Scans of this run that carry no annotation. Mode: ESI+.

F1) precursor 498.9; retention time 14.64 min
{227.0, 100}
{159.0, 39}
{430.9, 21}
{91.0, 21}
{362.9, 20}
{184.9, 5}
{294.9, 4}
{451.2, 4}
{363.9, 4}
{228.0, 3}

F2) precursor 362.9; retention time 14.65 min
{227.0, 100}
{159.0, 58}
{91.0, 47}
{226.9, 14}
{177.0, 10}
{227.9, 10}
{363.2, 8}
{149.0, 8}
{214.9, 8}
{361.2, 8}

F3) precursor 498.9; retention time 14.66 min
{227.0, 100}
{91.0, 35}
{362.9, 15}
{159.0, 15}
{430.9, 13}
{452.9, 8}
{361.0, 8}
{135.0, 6}
{473.1, 6}
{310.9, 6}

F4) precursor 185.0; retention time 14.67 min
{162.0, 100}
{118.0, 83}
{180.0, 63}
{144.0, 35}
{117.0, 26}
{140.0, 16}
{120.0, 15}
{141.0, 13}
{185.0, 12}
{128.0, 11}

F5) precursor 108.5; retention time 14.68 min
{108.5, 100}
{98.5, 39}
{99.5, 37}
{98.0, 36}
{97.5, 12}
{95.5, 12}
{87.0, 10}
{100.5, 10}
{96.0, 8}
{106.0, 8}

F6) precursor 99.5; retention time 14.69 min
{97.0, 100}
{99.5, 81}
{88.0, 30}
{97.5, 15}
{98.0, 12}
{88.5, 5}
{87.0, 5}
{74.9, 3}
{94.9, 3}
{88.0, 2}

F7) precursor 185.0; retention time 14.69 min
{162.0, 100}
{118.0, 90}
{180.0, 54}
{144.0, 37}
{117.0, 18}
{120.0, 15}
{128.0, 15}
{141.0, 15}
{185.0, 14}
{164.0, 12}

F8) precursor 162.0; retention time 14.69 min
{118.0, 100}
{162.0, 54}
{134.0, 32}
{128.0, 29}
{117.0, 28}
{116.0, 25}
{120.0, 11}
{144.0, 10}
{136.0, 8}
{127.0, 8}

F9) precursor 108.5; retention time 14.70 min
{98.5, 100}
{87.0, 25}
{96.0, 18}
{108.5, 15}
{98.0, 15}
{99.5, 12}
{97.5, 12}
{86.5, 8}
{97.0, 6}
{95.5, 6}

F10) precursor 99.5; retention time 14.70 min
{99.5, 100}
{97.0, 86}
{88.0, 38}
{96.0, 30}
{87.0, 28}
{98.0, 18}
{97.5, 15}
{88.5, 7}
{79.0, 4}
{74.9, 4}

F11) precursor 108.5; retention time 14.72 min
{98.5, 100}
{96.0, 21}
{87.0, 18}
{97.5, 13}
{108.5, 9}
{98.0, 9}
{86.0, 7}
{106.5, 4}
{95.0, 3}
{86.5, 3}

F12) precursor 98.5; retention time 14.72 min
{98.5, 100}
{96.0, 58}
{97.0, 43}
{87.0, 33}
{88.0, 17}
{95.5, 15}
{86.5, 15}
{90.9, 12}
{96.5, 12}
{86.0, 7}

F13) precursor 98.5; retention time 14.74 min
{98.5, 100}
{87.0, 40}
{96.0, 35}
{97.0, 16}
{95.5, 9}
{87.5, 8}
{88.0, 6}
{96.5, 5}
{86.5, 5}
{86.0, 4}

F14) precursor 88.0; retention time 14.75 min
{86.0, 100}
{78.0, 72}
{88.0, 69}
{86.5, 58}
{74.9, 46}
{88.0, 28}
{84.5, 18}

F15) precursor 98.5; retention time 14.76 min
{98.5, 100}
{96.0, 37}
{87.0, 34}
{97.0, 8}
{88.0, 5}
{96.5, 5}
{78.0, 5}
{95.0, 3}
{87.5, 3}
{90.9, 2}

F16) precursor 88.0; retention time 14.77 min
{78.0, 100}
{86.0, 73}
{77.0, 29}
{85.0, 25}
{86.5, 24}
{82.5, 20}
{74.9, 17}

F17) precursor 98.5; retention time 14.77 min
{98.5, 100}
{96.0, 36}
{87.0, 31}
{96.5, 3}
{95.0, 3}
{87.5, 3}
{89.5, 3}
{97.0, 3}
{95.5, 2}
{86.0, 2}

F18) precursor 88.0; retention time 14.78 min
{86.0, 100}
{86.5, 20}
{83.5, 10}
{88.0, 7}
{74.9, 6}
{78.0, 4}

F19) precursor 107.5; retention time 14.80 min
{97.5, 100}
{86.0, 36}
{98.5, 27}
{95.0, 23}
{87.0, 8}
{86.5, 7}
{89.5, 7}
{95.5, 7}
{100.0, 7}
{98.0, 6}

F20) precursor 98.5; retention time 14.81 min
{98.5, 100}
{87.0, 34}
{96.0, 31}
{86.0, 4}
{90.9, 3}
{87.5, 3}
{95.0, 3}
{96.5, 2}
{86.5, 2}
{97.0, 2}

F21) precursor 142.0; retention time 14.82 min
{114.0, 100}
{132.0, 87}
{98.0, 71}
{116.0, 32}
{142.0, 25}
{118.9, 8}
{137.0, 7}
{90.9, 6}
{85.0, 6}
{127.0, 4}

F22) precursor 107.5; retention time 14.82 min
{97.5, 100}
{86.0, 55}
{95.0, 51}
{98.5, 13}
{107.5, 11}
{95.5, 9}
{86.5, 8}
{101.3, 7}
{95.1, 6}
{92.0, 5}

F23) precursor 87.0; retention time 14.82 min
{86.0, 100}
{87.0, 58}

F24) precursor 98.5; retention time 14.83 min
{98.5, 100}
{96.0, 41}
{87.0, 37}
{87.5, 4}
{96.5, 4}
{95.0, 3}
{86.0, 3}
{86.5, 2}
{78.0, 2}
{95.5, 1}

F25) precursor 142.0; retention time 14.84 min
{132.0, 100}
{114.0, 98}
{98.0, 68}
{142.0, 39}
{116.0, 26}
{118.9, 7}
{137.0, 6}
{127.0, 5}
{97.0, 5}
{118.0, 5}

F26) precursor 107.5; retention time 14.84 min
{97.5, 100}
{95.0, 24}
{104.5, 12}
{98.5, 11}
{87.0, 10}
{96.0, 9}
{98.0, 7}
{86.0, 7}
{85.5, 6}
{105.0, 5}

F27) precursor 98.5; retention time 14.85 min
{98.5, 100}
{96.0, 38}
{87.0, 36}
{95.0, 4}
{87.5, 3}
{96.5, 3}
{86.0, 3}
{90.9, 3}
{97.0, 2}
{86.5, 1}

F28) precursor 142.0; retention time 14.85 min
{132.0, 100}
{114.0, 99}
{98.0, 61}
{142.0, 24}
{116.0, 22}
{118.9, 8}
{137.0, 7}
{90.9, 6}
{99.0, 6}
{133.0, 6}

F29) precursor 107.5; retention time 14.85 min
{97.5, 100}
{95.0, 26}
{86.0, 26}
{98.5, 20}
{104.5, 16}
{78.0, 7}
{98.0, 6}
{107.5, 6}
{87.1, 4}
{99.5, 4}

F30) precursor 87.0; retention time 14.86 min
{87.0, 100}
{77.0, 62}
{84.9, 45}

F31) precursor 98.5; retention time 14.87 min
{98.5, 100}
{87.0, 38}
{96.0, 33}
{96.5, 4}
{87.5, 3}
{95.0, 3}
{86.0, 3}
{89.5, 2}
{95.5, 2}
{97.0, 2}

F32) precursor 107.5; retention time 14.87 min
{97.5, 100}
{86.0, 24}
{98.5, 22}
{98.0, 11}
{95.0, 7}
{104.5, 7}
{86.5, 7}
{102.0, 5}
{107.5, 4}
{88.9, 4}

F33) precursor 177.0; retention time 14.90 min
{177.0, 100}
{135.9, 78}
{163.0, 70}
{147.0, 49}
{162.0, 38}
{159.0, 31}
{160.0, 29}
{129.0, 27}
{115.0, 26}
{167.0, 26}

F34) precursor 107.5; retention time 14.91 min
{97.5, 100}
{87.0, 57}
{95.0, 44}
{86.0, 42}
{98.5, 34}
{93.0, 23}
{89.0, 22}
{95.5, 15}
{97.0, 15}
{96.0, 15}

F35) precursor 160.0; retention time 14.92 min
{115.0, 100}
{128.9, 73}
{160.0, 65}
{147.0, 59}
{154.0, 54}
{135.9, 29}
{116.0, 15}
{142.0, 14}
{108.0, 11}
{98.0, 11}

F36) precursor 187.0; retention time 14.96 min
{182.0, 100}
{163.9, 73}
{118.9, 43}
{137.0, 35}
{118.0, 35}
{85.0, 27}
{147.0, 25}
{154.0, 19}
{119.9, 19}
{135.9, 19}

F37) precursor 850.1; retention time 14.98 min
{850.0, 100}
{808.0, 81}
{564.0, 20}
{676.0, 20}
{807.6, 18}
{340.9, 16}
{739.9, 13}
{829.9, 13}
{176.0, 12}
{174.0, 12}

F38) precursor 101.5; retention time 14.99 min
{97.0, 100}
{88.0, 43}
{99.5, 42}
{89.0, 40}
{99.9, 29}
{90.9, 20}
{80.0, 17}
{79.5, 15}
{75.3, 13}
{91.0, 13}

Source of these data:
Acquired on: maXis
Run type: blank
Data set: CalTech murine model autism study
